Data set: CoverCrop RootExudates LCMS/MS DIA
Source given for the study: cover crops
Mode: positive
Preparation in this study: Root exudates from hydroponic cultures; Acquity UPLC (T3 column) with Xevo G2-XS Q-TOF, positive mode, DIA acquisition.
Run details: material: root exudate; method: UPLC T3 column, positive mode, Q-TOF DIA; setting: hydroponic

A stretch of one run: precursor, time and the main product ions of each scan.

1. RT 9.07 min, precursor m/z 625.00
m/z 605.387  15, 597.288  7, 523.252  14, 511.251  7, 501.333  7, 440.233  21, 439.230  100, 437.215  26, 401.287  6, 368.157  9, 367.153  61, 361.136  30, 357.261  8, 343.224  9, 342.316  9, 330.315  6, 297.299  7, 296.295  36, 279.094  8, 219.138  8, 201.047  9, 98.984  8.

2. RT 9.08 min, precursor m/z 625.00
m/z 607.401  7, 605.388  18, 526.425  7, 524.256  9, 523.252  33, 440.234  22, 439.231  100, 437.216  28, 368.321  6, 368.157  10, 367.153  60, 361.136  30, 357.261  7, 343.225  7, 342.316  10, 330.316  7, 296.295  15, 279.094  9, 219.138  6, 201.047  9, 157.101  6, 98.985  7.

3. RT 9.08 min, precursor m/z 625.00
m/z 607.401  13, 605.388  25, 591.374  11, 526.426  13, 524.255  18, 523.252  67, 464.226  10, 445.313  8, 440.234  21, 439.230  100, 437.215  30, 368.156  9, 367.153  62, 361.136  30, 342.315  11, 330.316  8, 279.094  10, 260.143  9, 201.047  9, 157.101  13, 143.086  11, 128.062  9.

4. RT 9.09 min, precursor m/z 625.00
m/z 607.402  13, 605.388  29, 591.373  17, 526.426  15, 524.255  25, 523.252  98, 464.226  17, 440.234  23, 439.231  100, 437.215  31, 401.194  14, 367.153  54, 361.136  26, 342.316  11, 324.327  10, 279.095  11, 260.144  11, 213.128  9, 201.047  10, 157.101  19, 143.086  15, 128.062  14.

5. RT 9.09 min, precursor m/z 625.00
m/z 607.400  10, 605.388  27, 591.373  17, 526.426  11, 524.255  26, 523.252  100, 464.226  18, 440.235  20, 439.231  96, 437.215  29, 401.194  17, 367.153  39, 361.136  17, 342.316  9, 327.158  12, 324.326  14, 213.128  10, 157.101  20, 143.086  14, 141.070  10, 129.070  9, 128.063  16.

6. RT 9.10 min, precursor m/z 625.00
m/z 605.388  23, 591.373  12, 525.262  8, 524.255  25, 523.252  100, 464.225  14, 440.234  21, 439.231  99, 437.215  27, 401.288  10, 401.193  16, 367.152  25, 361.135  11, 327.157  13, 324.326  15, 157.101  18, 143.086  14, 142.078  7, 141.070  9, 129.069  9, 128.062  15, 115.055  8.

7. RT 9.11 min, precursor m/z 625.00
m/z 606.392  7, 605.387  23, 591.374  7, 525.260  7, 524.255  26, 523.252  100, 464.225  8, 440.235  21, 439.231  97, 437.215  24, 401.287  11, 401.195  12, 367.153  17, 361.136  7, 327.157  14, 324.327  10, 157.101  15, 143.086  12, 141.070  8, 129.070  8, 128.062  14, 115.055  7.

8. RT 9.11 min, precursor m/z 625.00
m/z 606.390  6, 605.388  20, 525.260  6, 524.255  25, 523.251  100, 440.234  19, 439.231  87, 437.215  19, 401.287  11, 401.193  6, 367.152  11, 327.157  15, 324.327  6, 227.107  6, 199.112  6, 171.116  6, 157.101  13, 143.086  9, 141.070  7, 129.069  7, 128.062  11, 115.055  6.

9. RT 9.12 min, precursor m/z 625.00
m/z 606.391  6, 605.388  21, 525.261  7, 524.256  25, 523.252  100, 440.235  19, 439.231  86, 437.215  15, 401.288  11, 367.153  8, 357.148  6, 327.158  14, 227.108  6, 201.047  5, 199.112  6, 171.117  6, 157.101  9, 143.086  8, 141.070  6, 129.070  7, 128.062  11, 115.054  5.

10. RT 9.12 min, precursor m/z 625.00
m/z 606.391  7, 605.387  24, 525.261  8, 524.255  24, 523.252  96, 440.234  22, 439.231  100, 437.215  16, 415.209  16, 413.193  9, 401.287  13, 367.152  7, 357.148  8, 342.316  7, 327.157  14, 279.094  6, 201.046  6, 199.113  6, 157.101  8, 143.086  7, 129.069  7, 128.062  9.

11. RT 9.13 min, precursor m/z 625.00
m/z 606.391  6, 605.387  22, 554.420  6, 525.263  6, 524.255  17, 523.252  67, 489.340  6, 440.234  22, 439.231  100, 437.215  14, 416.213  8, 415.210  35, 413.194  21, 401.287  11, 401.194  6, 357.147  8, 342.316  8, 327.157  9, 279.094  6, 251.146  7, 129.070  5, 128.062  7.

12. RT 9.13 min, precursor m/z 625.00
m/z 609.288  6, 605.387  19, 554.420  7, 529.241  7, 525.264  7, 524.255  12, 523.252  50, 508.253  7, 440.234  23, 439.231  100, 437.215  14, 416.213  12, 415.210  56, 414.197  7, 413.194  33, 401.288  10, 401.194  8, 357.148  8, 342.316  8, 327.157  6, 251.146  9, 128.062  6.
